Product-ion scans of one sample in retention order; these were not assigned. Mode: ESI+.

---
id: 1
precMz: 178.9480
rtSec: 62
ions:
  90.980: 7
  101.003: 100
  102.004: 8
  106.998: 8
  113.962: 6
  116.928: 5
  117.001: 5
  132.000: 5
  135.961: 12
  137.960: 6
  144.962: 7
  146.006: 5
  161.007: 6
  162.969: 10

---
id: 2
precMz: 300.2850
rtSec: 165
ions:
  125.137: 25
  138.026: 29
  140.143: 32
  162.973: 100
  209.156: 23
  219.972: 24
  235.163: 45
  238.953: 45
  240.987: 68
  257.247: 35
  261.079: 24
  282.207: 25
  291.077: 30
  298.134: 29

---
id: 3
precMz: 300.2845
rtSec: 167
ions:
  140.146: 66
  162.975: 41
  176.975: 42
  180.982: 68
  203.111: 40
  222.006: 63
  222.108: 55
  223.946: 45
  228.100: 40
  239.235: 85
  257.246: 100
  264.238: 79
  272.921: 46
  283.175: 57

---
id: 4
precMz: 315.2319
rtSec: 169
ions:
  116.070: 52
  119.084: 49
  119.957: 54
  149.063: 47
  149.099: 73
  187.150: 52
  193.154: 59
  201.164: 59
  206.114: 51
  223.032: 47
  235.144: 46
  259.996: 76
  265.108: 45
  313.211: 100

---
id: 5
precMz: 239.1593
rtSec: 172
ions:
  107.049: 11
  134.983: 11
  135.925: 12
  155.072: 14
  160.988: 19
  162.973: 34
  170.957: 12
  174.006: 12
  180.986: 12
  182.084: 100
  184.970: 14
  192.129: 15
  193.979: 12
  212.073: 15

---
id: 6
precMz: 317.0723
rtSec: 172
ions:
  155.089: 13
  162.973: 11
  163.057: 13
  163.978: 13
  180.980: 16
  182.099: 11
  193.123: 12
  195.092: 12
  246.986: 12
  259.995: 44
  260.990: 12
  261.996: 21
  301.120: 14
  315.225: 100

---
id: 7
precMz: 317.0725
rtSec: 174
ions:
  105.069: 11
  155.080: 21
  167.068: 11
  171.121: 10
  181.075: 11
  189.129: 11
  191.138: 11
  240.988: 11
  259.992: 48
  261.994: 60
  273.002: 10
  294.916: 11
  315.183: 26
  315.225: 100

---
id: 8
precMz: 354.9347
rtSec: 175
ions:
  109.076: 9
  260.987: 9
  267.159: 10
  272.995: 16
  275.001: 15
  277.019: 9
  280.095: 8
  313.098: 9
  337.905: 19
  338.908: 8
  339.903: 20
  341.909: 12
  352.930: 100
  353.225: 11

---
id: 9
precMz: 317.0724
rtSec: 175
ions:
  119.084: 12
  145.119: 13
  161.132: 12
  181.075: 11
  240.985: 16
  241.182: 10
  259.995: 38
  261.004: 16
  261.991: 48
  263.006: 10
  273.128: 10
  274.006: 11
  275.011: 11
  315.222: 100

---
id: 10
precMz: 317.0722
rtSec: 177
ions:
  162.973: 16
  163.976: 10
  167.115: 11
  171.105: 10
  180.989: 12
  182.077: 10
  243.161: 12
  259.993: 78
  261.000: 16
  261.989: 42
  262.998: 22
  275.004: 10
  277.017: 16
  315.226: 100

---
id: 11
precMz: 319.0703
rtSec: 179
ions:
  182.082: 3
  259.995: 16
  260.996: 3
  261.992: 19
  262.998: 3
  273.004: 4
  317.065: 100

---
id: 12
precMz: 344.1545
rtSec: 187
ions:
  135.001: 29
  146.116: 23
  162.076: 26
  183.014: 24
  195.098: 28
  210.904: 23
  217.055: 25
  240.231: 100
  265.102: 24
  283.121: 33
  299.879: 33
  327.209: 24
  328.167: 24
  341.251: 22

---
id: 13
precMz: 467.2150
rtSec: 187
ions:
  113.033: 9
  136.053: 7
  158.982: 7
  167.077: 7
  248.146: 100
  249.151: 23
  254.911: 8
  255.093: 9
  277.189: 9
  345.125: 17
  346.131: 11
  401.249: 8
  423.214: 8
  465.369: 8

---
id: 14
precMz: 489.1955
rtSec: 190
ions:
  162.092: 27
  246.129: 27
  270.128: 100
  271.135: 24
  271.182: 16
  272.125: 18
  313.156: 17
  340.076: 16
  350.087: 33
  367.112: 22
  413.256: 19
  414.273: 23
  484.268: 20
  486.280: 27

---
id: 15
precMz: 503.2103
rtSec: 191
ions:
  230.119: 54
  288.103: 49
  307.072: 58
  321.236: 57
  325.214: 60
  387.181: 54
  401.189: 53
  439.197: 77
  440.201: 71
  476.927: 58
  500.247: 100
  501.216: 82
  501.280: 54
  501.320: 55

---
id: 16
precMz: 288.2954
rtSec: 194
ions:
  120.101: 97
  128.148: 81
  131.086: 87
  145.103: 89
  148.083: 92
  160.140: 100
  162.982: 95
  191.104: 87
  214.017: 94
  220.928: 85
  224.930: 87
  258.083: 89
  285.278: 82
  286.279: 85

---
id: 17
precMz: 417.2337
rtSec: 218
ions:
  149.029: 32
  171.061: 31
  216.147: 34
  301.176: 33
  305.933: 29
  341.207: 50
  343.188: 42
  357.203: 100
  371.223: 64
  383.220: 46
  385.198: 72
  400.212: 69
  401.228: 39
  414.272: 33

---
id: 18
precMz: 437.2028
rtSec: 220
ions:
  160.113: 72
  191.119: 78
  211.063: 83
  239.159: 98
  240.877: 72
  255.102: 100
  283.777: 92
  299.132: 78
  307.117: 77
  356.940: 80
  395.217: 73
  397.257: 75
  414.288: 77
  418.275: 78

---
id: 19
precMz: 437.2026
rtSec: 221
ions:
  169.014: 73
  173.076: 49
  212.964: 69
  247.081: 53
  256.124: 58
  280.102: 55
  310.110: 54
  376.186: 52
  379.191: 53
  400.205: 69
  417.208: 100
  419.085: 52
  423.345: 55
  434.195: 68

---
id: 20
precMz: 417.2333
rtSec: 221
ions:
  119.086: 100
  135.075: 44
  151.040: 41
  288.173: 37
  325.180: 64
  327.169: 36
  339.194: 37
  343.187: 51
  357.202: 84
  358.208: 36
  358.917: 36
  385.200: 87
  400.223: 54
  401.222: 45

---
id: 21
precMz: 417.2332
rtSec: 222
ions:
  119.085: 100
  149.030: 26
  159.040: 19
  236.144: 22
  288.869: 20
  325.171: 29
  329.239: 22
  340.201: 22
  341.202: 28
  357.203: 57
  358.200: 20
  385.197: 60
  400.220: 48
  415.212: 48

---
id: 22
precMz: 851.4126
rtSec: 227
ions:
  301.197: 7
  397.182: 7
  437.193: 100
  438.194: 24
  439.204: 15
  450.280: 10
  467.940: 7
  469.253: 7
  616.156: 7
  667.790: 7
  702.915: 8
  722.405: 9
  786.282: 9
  841.120: 10

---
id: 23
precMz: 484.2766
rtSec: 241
ions:
  138.034: 15
  164.928: 15
  183.103: 15
  271.071: 15
  279.953: 15
  315.955: 18
  329.257: 18
  349.941: 14
  369.428: 18
  407.159: 17
  441.288: 29
  448.315: 15
  481.254: 32
  482.250: 100

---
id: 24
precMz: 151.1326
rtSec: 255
ions:
  80.967: 14
  106.060: 15
  120.079: 13
  120.095: 15
  126.961: 11
  132.008: 11
  134.096: 41
  135.103: 100
  136.109: 27
  148.109: 12
  151.131: 36

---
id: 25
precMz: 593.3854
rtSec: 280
ions:
  163.116: 7
  170.022: 6
  172.094: 7
  180.108: 6
  194.124: 14
  209.120: 9
  213.072: 6
  235.132: 25
  309.155: 6
  309.203: 100
  310.204: 17
  343.182: 8
  433.188: 7
  465.185: 6

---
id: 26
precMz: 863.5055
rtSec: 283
ions:
  231.196: 4
  323.126: 4
  323.195: 6
  324.199: 4
  383.220: 67
  384.225: 15
  385.221: 4
  401.226: 9
  402.235: 7
  441.295: 9
  443.239: 100
  444.241: 23
  536.156: 4
  667.031: 4

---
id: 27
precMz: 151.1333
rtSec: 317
ions:
  81.980: 19
  120.083: 16
  121.030: 16
  122.098: 17
  125.145: 18
  132.004: 31
  133.007: 23
  133.103: 19
  134.093: 19
  135.103: 100
  136.105: 49
  148.108: 20
  151.131: 56

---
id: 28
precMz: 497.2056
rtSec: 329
ions:
  160.121: 44
  182.025: 60
  226.950: 49
  236.116: 42
  244.115: 59
  246.127: 44
  263.156: 97
  358.094: 51
  385.232: 100
  386.234: 46
  387.240: 48
  418.874: 38
  434.203: 46
  449.196: 37

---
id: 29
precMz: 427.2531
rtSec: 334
ions:
  99.051: 7
  107.086: 7
  135.083: 8
  159.083: 8
  160.076: 7
  171.115: 6
  185.133: 10
  251.161: 7
  283.199: 6
  326.195: 8
  367.224: 100
  367.272: 7
  368.224: 27
  369.231: 7

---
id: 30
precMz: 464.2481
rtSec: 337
ions:
  159.116: 62
  175.020: 67
  215.096: 79
  275.105: 75
  302.197: 73
  339.229: 62
  342.208: 100
  365.119: 71
  367.238: 73
  379.956: 63
  397.286: 65
  422.225: 67
  423.236: 73
  441.992: 75

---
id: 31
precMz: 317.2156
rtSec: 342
ions:
  111.041: 12
  119.085: 9
  123.081: 8
  149.098: 10
  167.073: 9
  191.103: 15
  193.124: 9
  217.155: 8
  219.139: 9
  235.136: 10
  258.281: 9
  300.290: 8
  302.224: 12
  315.225: 100

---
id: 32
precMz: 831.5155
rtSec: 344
ions:
  163.106: 7
  220.233: 11
  367.223: 98
  368.229: 26
  369.234: 18
  369.275: 8
  422.764: 7
  427.244: 100
  428.245: 26
  429.250: 18
  464.837: 8
  467.079: 7
  533.601: 8
  695.271: 9

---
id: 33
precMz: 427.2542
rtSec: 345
ions:
  211.148: 2
  307.203: 3
  308.206: 2
  367.224: 100
  368.227: 31
  369.225: 4

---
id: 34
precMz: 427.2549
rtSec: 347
ions:
  307.200: 4
  367.225: 100
  368.228: 24
  369.229: 2

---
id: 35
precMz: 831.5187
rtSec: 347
ions:
  174.139: 2
  259.120: 2
  308.203: 2
  326.213: 2
  366.919: 2
  367.118: 2
  367.225: 100
  368.226: 21
  369.232: 4
  371.167: 2
  427.245: 85
  428.248: 22
  429.248: 6
  631.764: 2

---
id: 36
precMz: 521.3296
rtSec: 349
ions:
  198.112: 41
  232.134: 51
  248.150: 76
  273.962: 42
  343.837: 41
  347.225: 53
  381.230: 64
  382.236: 83
  407.220: 100
  446.169: 42
  481.712: 50
  508.004: 43
  518.359: 57
  519.383: 52

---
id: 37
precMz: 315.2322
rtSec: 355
ions:
  134.997: 56
  142.889: 53
  149.027: 80
  154.986: 63
  197.124: 63
  226.155: 81
  237.182: 50
  255.891: 64
  268.303: 60
  273.307: 54
  274.925: 64
  276.024: 61
  297.177: 81
  313.207: 100

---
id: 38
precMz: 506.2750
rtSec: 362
ions:
  177.121: 57
  256.133: 54
  329.152: 69
  344.218: 100
  356.223: 52
  364.165: 77
  365.860: 54
  407.175: 57
  442.297: 52
  466.860: 64
  470.292: 100
  471.287: 88
  473.895: 56
  475.282: 54

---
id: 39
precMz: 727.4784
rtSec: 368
ions:
  131.070: 78
  175.103: 83
  226.948: 78
  278.097: 73
  308.199: 83
  371.016: 85
  417.204: 100
  528.779: 77
  562.276: 75
  589.214: 77
  648.315: 88
  666.355: 90
  710.340: 87
  725.799: 92

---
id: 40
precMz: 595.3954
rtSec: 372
ions:
  135.001: 77
  171.066: 89
  214.115: 67
  239.097: 59
  271.145: 52
  273.121: 54
  306.141: 55
  317.207: 61
  327.935: 52
  331.168: 61
  370.084: 59
  502.923: 61
  509.269: 100
  592.440: 60

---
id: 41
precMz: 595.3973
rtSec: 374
ions:
  121.068: 82
  124.029: 70
  139.073: 73
  199.092: 95
  243.946: 97
  332.959: 72
  347.153: 83
  358.414: 73
  400.940: 100
  460.866: 78
  479.680: 77
  538.172: 73
  566.298: 78
  578.160: 75

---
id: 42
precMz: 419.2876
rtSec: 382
ions:
  149.023: 76
  163.074: 52
  171.063: 100
  186.143: 56
  201.127: 54
  271.082: 63
  291.154: 71
  293.133: 57
  324.079: 62
  337.242: 56
  341.213: 68
  343.223: 75
  378.855: 59
  398.922: 59

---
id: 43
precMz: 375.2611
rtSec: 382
ions:
  132.037: 62
  235.189: 59
  249.110: 70
  252.194: 84
  257.033: 59
  297.913: 75
  309.992: 62
  327.344: 68
  329.901: 59
  331.225: 100
  332.226: 78
  341.223: 83
  373.251: 58
  373.289: 58

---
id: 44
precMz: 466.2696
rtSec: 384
ions:
  116.989: 22
  165.098: 20
  195.050: 26
  217.130: 26
  224.057: 21
  270.133: 23
  297.937: 23
  304.065: 24
  344.155: 24
  366.162: 22
  383.182: 25
  463.307: 55
  463.771: 21
  464.301: 100

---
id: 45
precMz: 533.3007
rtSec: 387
ions:
  173.151: 4
  232.116: 4
  248.146: 100
  249.149: 13
  277.095: 4
  332.948: 4
  364.212: 4
  369.938: 5
  433.199: 38
  434.203: 8
  435.198: 5
  451.205: 13
  452.206: 9
  453.216: 6

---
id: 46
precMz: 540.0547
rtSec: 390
ions:
  94.063: 15
  166.019: 19
  201.994: 100
  203.991: 41
  205.988: 51
  353.980: 21
  355.977: 15
  381.969: 39
  382.964: 19
  383.966: 87
  384.970: 17
  385.964: 47
  386.971: 14
  387.961: 19

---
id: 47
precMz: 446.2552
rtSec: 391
ions:
  141.160: 55
  176.102: 54
  177.102: 56
  185.095: 51
  212.101: 55
  272.129: 62
  306.851: 50
  327.229: 51
  353.289: 67
  365.326: 51
  385.817: 57
  410.270: 74
  411.270: 100
  444.389: 58

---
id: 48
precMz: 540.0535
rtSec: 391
ions:
  152.988: 16
  166.018: 25
  168.014: 13
  177.104: 18
  201.995: 93
  203.992: 94
  205.990: 31
  325.259: 12
  353.978: 11
  381.971: 76
  383.968: 100
  384.971: 29
  385.964: 65
  387.972: 13

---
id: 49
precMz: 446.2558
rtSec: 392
ions:
  133.100: 92
  135.119: 50
  168.086: 49
  170.122: 46
  214.834: 50
  243.945: 46
  264.994: 45
  265.071: 45
  327.139: 50
  364.270: 66
  401.103: 53
  410.268: 100
  436.717: 46
  444.239: 47

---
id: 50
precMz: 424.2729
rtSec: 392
ions:
  143.087: 13
  161.097: 12
  181.065: 12
  196.090: 12
  197.072: 49
  198.079: 12
  199.071: 24
  214.100: 10
  215.108: 11
  216.095: 13
  392.234: 100
  393.240: 43
  394.235: 40
  395.236: 15

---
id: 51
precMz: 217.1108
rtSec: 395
ions:
  96.104: 60
  149.984: 41
  158.969: 56
  160.987: 55
  183.103: 67
  192.106: 45
  199.063: 37
  199.226: 50
  199.994: 39
  211.204: 44
  215.086: 100
  215.132: 43
  215.187: 47

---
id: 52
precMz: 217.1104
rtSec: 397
ions:
  120.921: 70
  139.063: 63
  146.999: 82
  160.135: 61
  174.095: 100
  176.091: 77
  184.108: 97
  184.878: 63
  195.116: 82
  196.082: 63
  197.981: 98
  215.089: 72
  215.199: 72

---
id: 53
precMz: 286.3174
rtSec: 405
ions:
  111.118: 79
  154.126: 76
  185.119: 76
  191.176: 62
  204.161: 72
  209.153: 74
  268.295: 49
  268.996: 65
  284.293: 50
  284.325: 100

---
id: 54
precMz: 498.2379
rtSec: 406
ions:
  155.109: 59
  213.079: 46
  226.953: 34
  247.114: 37
  254.177: 38
  268.192: 100
  329.205: 33
  360.175: 39
  373.249: 55
  413.193: 33
  446.090: 34
  488.120: 36
  495.323: 36
  495.565: 38

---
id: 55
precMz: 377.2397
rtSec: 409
ions:
  107.965: 33
  161.058: 41
  174.937: 30
  223.002: 36
  253.106: 30
  278.100: 34
  287.102: 38
  309.202: 100
  310.212: 33
  316.137: 33
  321.923: 30
  334.173: 31
  374.315: 30
  375.250: 54

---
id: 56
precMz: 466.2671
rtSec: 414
ions:
  200.107: 78
  204.065: 56
  205.069: 92
  215.127: 48
  274.139: 100
  278.110: 54
  298.134: 45
  321.189: 44
  349.184: 48
  416.965: 50
  448.249: 46
  463.288: 72
  463.320: 55
  464.325: 51

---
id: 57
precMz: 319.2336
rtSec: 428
ions:
  137.069: 77
  149.097: 60
  157.126: 62
  167.070: 66
  170.022: 58
  190.094: 60
  209.113: 56
  214.911: 62
  219.175: 60
  222.127: 67
  232.983: 66
  245.182: 58
  317.205: 92
  317.251: 100

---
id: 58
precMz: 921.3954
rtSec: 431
ions:
  175.032: 64
  239.957: 58
  372.148: 67
  430.912: 58
  533.269: 57
  565.967: 54
  566.939: 67
  570.940: 55
  602.260: 59
  650.161: 54
  677.972: 72
  789.994: 100
  808.363: 62
  893.421: 71

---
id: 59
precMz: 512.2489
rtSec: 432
ions:
  155.106: 100
  156.109: 6
  197.180: 6
  240.196: 7
  246.178: 14
  268.191: 89
  269.189: 30
  359.252: 7
  361.265: 6
  444.991: 6
  451.813: 6
  483.752: 6
  508.833: 7
  509.583: 8

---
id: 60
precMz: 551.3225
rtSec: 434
ions:
  141.960: 100
  163.073: 67
  239.138: 69
  275.112: 89
  328.109: 96
  371.158: 67
  431.329: 65
  440.866: 78
  481.282: 81
  482.256: 87
  503.255: 65
  506.797: 78
  526.987: 70
  549.315: 85

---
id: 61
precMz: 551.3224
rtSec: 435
ions:
  104.031: 83
  111.032: 70
  157.061: 73
  239.088: 64
  349.876: 64
  355.227: 100
  383.932: 66
  428.865: 72
  478.283: 73
  510.980: 72
  515.240: 98
  534.344: 62
  549.244: 100
  549.384: 62

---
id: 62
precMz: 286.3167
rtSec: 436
ions:
  113.132: 27
  124.971: 38
  144.105: 44
  179.054: 35
  185.128: 27
  220.939: 30
  239.097: 41
  239.196: 29
  244.270: 41
  265.250: 34
  268.120: 33
  278.127: 28
  284.292: 48
  284.330: 100

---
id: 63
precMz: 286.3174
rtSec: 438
ions:
  92.011: 58
  103.075: 54
  121.099: 58
  133.986: 73
  153.126: 59
  167.025: 59
  176.118: 58
  205.184: 56
  219.919: 56
  220.931: 54
  229.181: 77
  263.054: 55
  284.299: 100
  284.332: 83

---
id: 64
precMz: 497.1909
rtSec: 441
ions:
  125.030: 70
  138.038: 100
  152.055: 30
  165.061: 38
  192.082: 32
  193.093: 33
  226.952: 80
  246.129: 63
  247.137: 62
  248.142: 33
  278.102: 78
  310.078: 38
  358.077: 75
  360.077: 38

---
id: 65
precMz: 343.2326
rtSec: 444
ions:
  157.038: 48
  162.946: 61
  175.037: 45
  192.072: 43
  203.046: 49
  225.885: 43
  246.183: 53
  313.923: 40
  315.194: 42
  340.086: 38
  341.108: 49
  341.181: 100
  341.257: 82
  341.353: 52

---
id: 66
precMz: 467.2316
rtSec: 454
ions:
  138.037: 100
  190.069: 35
  204.086: 80
  212.056: 39
  218.097: 57
  219.106: 37
  232.114: 35
  246.129: 44
  247.139: 46
  278.106: 71
  305.168: 35
  326.101: 42
  330.909: 35
  419.203: 37

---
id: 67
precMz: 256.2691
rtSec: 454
ions:
  97.098: 82
  107.963: 86
  135.108: 92
  167.924: 100
  195.910: 78
  198.148: 94
  212.917: 84
  217.037: 70
  225.204: 98
  240.139: 94

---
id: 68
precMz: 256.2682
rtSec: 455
ions:
  88.958: 62
  111.078: 55
  121.104: 78
  149.129: 100
  153.054: 55
  189.866: 59
  191.146: 57
  195.140: 67
  196.993: 67
  197.907: 59
  217.102: 57
  236.979: 80
  237.047: 59
  246.812: 68

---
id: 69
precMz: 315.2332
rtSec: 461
ions:
  121.101: 43
  124.957: 48
  176.087: 35
  242.011: 31
  249.102: 30
  268.146: 32
  273.882: 31
  282.050: 30
  313.168: 57
  313.208: 100
  313.356: 28

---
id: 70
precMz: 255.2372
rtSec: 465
ions:
  109.103: 12
  115.076: 14
  121.103: 14
  125.094: 13
  135.116: 36
  139.112: 22
  149.131: 26
  153.126: 33
  163.146: 30
  167.143: 16
  177.165: 12
  219.211: 100
  220.215: 20
  237.221: 50

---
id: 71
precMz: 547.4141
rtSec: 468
ions:
  133.089: 11
  255.226: 13
  263.239: 12
  293.178: 86
  299.276: 11
  311.187: 100
  312.193: 22
  313.186: 17
  329.200: 39
  450.259: 13
  460.198: 12
  461.095: 11
  477.271: 11
  545.367: 13

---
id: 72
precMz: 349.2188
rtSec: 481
ions:
  174.895: 62
  175.148: 77
  267.118: 77
  290.152: 71
  292.271: 73
  328.095: 75
  335.063: 79
  342.207: 82
  346.268: 75
  347.183: 70
  347.246: 100

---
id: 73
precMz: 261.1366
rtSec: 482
ions:
  109.099: 57
  129.990: 90
  175.032: 67
  190.975: 54
  197.974: 57
  206.111: 81
  222.147: 70
  229.226: 53
  238.947: 100
  257.303: 54
  258.273: 73
  258.869: 53
  259.083: 53
  259.165: 63

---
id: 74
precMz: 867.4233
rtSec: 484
ions:
  163.113: 21
  164.116: 26
  232.113: 26
  246.130: 100
  247.140: 42
  263.160: 22
  264.080: 19
  278.101: 58
  280.114: 19
  310.077: 40
  311.080: 29
  385.234: 31
  450.192: 21
  451.186: 19

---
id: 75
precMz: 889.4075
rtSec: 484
ions:
  226.953: 56
  234.060: 37
  288.104: 46
  439.202: 50
  440.204: 52
  473.168: 70
  474.162: 35
  505.164: 61
  506.161: 53
  799.713: 37
  861.380: 47
  862.396: 100
  863.382: 39
  885.404: 35

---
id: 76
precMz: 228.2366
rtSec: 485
ions:
  105.936: 47
  116.946: 43
  125.131: 49
  144.964: 53
  158.956: 47
  163.940: 100
  166.111: 73
  184.984: 67
  186.956: 73
  201.156: 49
  204.967: 43
  210.218: 43
  226.154: 43

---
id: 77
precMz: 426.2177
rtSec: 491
ions:
  139.046: 9
  220.116: 13
  263.160: 14
  278.103: 58
  279.111: 14
  280.103: 11
  288.913: 12
  295.133: 22
  385.197: 9
  399.193: 18
  417.202: 100
  418.209: 28
  419.199: 22
  420.202: 9

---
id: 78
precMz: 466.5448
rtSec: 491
ions:
  138.096: 67
  157.121: 52
  182.896: 53
  187.061: 48
  224.079: 50
  234.145: 51
  248.148: 48
  280.919: 52
  311.106: 57
  401.819: 66
  450.326: 57
  463.328: 100
  464.197: 50
  464.275: 70

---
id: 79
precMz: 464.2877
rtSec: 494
ions:
  158.965: 91
  171.108: 86
  210.916: 100
  242.281: 98
  243.946: 98
  262.916: 75
  292.063: 91
  307.854: 75
  322.235: 79
  325.210: 79
  326.899: 95
  389.902: 80
  413.086: 80
  462.266: 77

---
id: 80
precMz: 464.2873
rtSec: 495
ions:
  133.087: 82
  215.200: 80
  220.939: 91
  255.169: 80
  275.171: 76
  279.070: 76
  289.136: 76
  337.175: 80
  353.265: 98
  383.029: 80
  393.213: 76
  456.231: 85
  460.159: 80
  461.282: 100

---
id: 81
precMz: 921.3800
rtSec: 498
ions:
  158.970: 72
  184.071: 51
  327.151: 68
  366.233: 50
  453.157: 84
  461.039: 47
  472.185: 63
  474.171: 73
  501.230: 46
  504.167: 75
  505.166: 48
  553.252: 71
  788.928: 67
  789.980: 100

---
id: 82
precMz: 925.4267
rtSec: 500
ions:
  189.080: 8
  226.951: 9
  439.206: 17
  453.163: 9
  507.171: 11
  554.026: 8
  582.870: 7
  677.973: 8
  693.266: 7
  855.003: 8
  921.361: 12
  922.011: 100
  923.009: 42
  923.138: 7

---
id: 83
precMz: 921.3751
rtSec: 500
ions:
  135.001: 54
  274.202: 46
  316.166: 46
  441.309: 54
  454.953: 45
  505.158: 91
  507.167: 75
  531.909: 69
  677.970: 100
  789.991: 80
  790.795: 82
  846.309: 48
  897.387: 46
  917.456: 47

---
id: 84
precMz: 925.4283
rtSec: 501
ions:
  158.967: 8
  167.937: 8
  226.952: 9
  249.935: 7
  316.159: 6
  335.183: 6
  565.971: 6
  677.974: 9
  678.139: 7
  789.988: 13
  863.397: 6
  922.005: 100
  922.544: 6
  923.012: 26

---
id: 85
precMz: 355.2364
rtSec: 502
ions:
  113.080: 58
  135.068: 61
  218.864: 58
  265.247: 75
  285.187: 74
  288.921: 100
  311.137: 57
  315.155: 58
  321.050: 61
  331.303: 90
  338.334: 49
  343.209: 55
  353.194: 53
  353.265: 68

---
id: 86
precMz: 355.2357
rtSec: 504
ions:
  119.076: 69
  125.093: 68
  136.049: 79
  166.963: 79
  214.118: 78
  220.933: 68
  288.921: 99
  301.259: 71
  313.288: 65
  331.169: 72
  331.304: 100
  335.296: 65
  353.206: 93
  353.275: 74

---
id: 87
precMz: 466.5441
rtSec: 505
ions:
  156.134: 67
  172.117: 62
  265.957: 62
  275.904: 64
  279.147: 90
  309.290: 78
  320.180: 88
  327.926: 64
  341.037: 71
  387.261: 71
  419.235: 68
  453.027: 71
  463.298: 100
  464.283: 64

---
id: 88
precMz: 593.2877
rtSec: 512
ions:
  197.082: 62
  204.153: 74
  232.125: 71
  293.289: 68
  302.165: 74
  309.199: 69
  373.201: 67
  460.221: 100
  461.245: 68
  515.896: 76
  533.259: 90
  535.253: 69
  551.790: 72
  562.858: 67

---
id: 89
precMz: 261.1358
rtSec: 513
ions:
  185.131: 68
  195.103: 72
  206.123: 59
  211.130: 57
  236.940: 58
  259.119: 100
  259.283: 59

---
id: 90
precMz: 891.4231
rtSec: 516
ions:
  132.991: 81
  186.093: 67
  227.959: 78
  256.968: 69
  257.073: 75
  265.964: 63
  278.107: 63
  439.191: 97
  442.227: 64
  484.786: 60
  504.144: 62
  507.176: 97
  724.010: 66
  864.408: 100

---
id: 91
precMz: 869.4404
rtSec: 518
ions:
  119.097: 32
  121.102: 52
  128.989: 34
  135.120: 35
  138.041: 34
  246.130: 100
  247.143: 38
  264.079: 30
  278.105: 75
  279.110: 33
  311.077: 38
  312.089: 30
  387.242: 53
  419.225: 47

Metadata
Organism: Cyanobacteria
Instrument: maXis
Preparation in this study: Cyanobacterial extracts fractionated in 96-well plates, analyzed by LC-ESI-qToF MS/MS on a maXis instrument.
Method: LC-ESI-qToF MS/MS, maXis
Data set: Cyanobacteria
